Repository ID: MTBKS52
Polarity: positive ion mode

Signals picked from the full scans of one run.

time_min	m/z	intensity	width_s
15.42	532.497	7.8e1	4
15.42	706.726	4.1e1	4
15.42	682.652	4.0e1	4
15.42	478.432	3.2e1	4
15.42	512.520	9.5e1	4
15.42	100.016	5.4e1	14
15.42	111.283	1.7e1	7
15.43	506.479	8.7e1	13
15.43	456.454	3.2e1	11
15.43	113.968	2.3e1	5
15.44	583.614	5.0e1	5
15.44	543.559	2.4e1	5
15.45	621.624	6.6e1	5
15.45	467.433	1.7e1	6
15.47	140.998	8.1e1	14
15.47	654.664	4.8e1	5
15.47	530.483	3.9e1	5
15.47	146.982	3.8e1	4
15.47	114.019	2.6e1	8
15.47	442.425	1.9e1	7
15.48	527.543	6.1e1	6
15.48	623.626	5.9e1	8
15.48	569.634	3.3e1	6
15.48	685.664	3.1e1	4
15.49	551.533	8.4e1	3
15.49	498.508	7.5e1	4
15.49	144.983	7.1e1	6
15.49	619.606	6.4e1	4
15.49	468.455	5.1e1	7
15.49	569.555	4.0e1	3
15.49	743.724	2.1e1	5
15.50	556.543	6.5e1	5
15.50	545.496	2.6e1	4
15.51	630.604	8.9e1	4
15.52	692.715	6.1e1	7
15.52	101.513	2.7e1	10
15.54	662.657	9.5e1	3
15.54	615.586	4.6e1	3
15.55	577.552	8.0e1	4
15.55	482.475	7.9e1	5
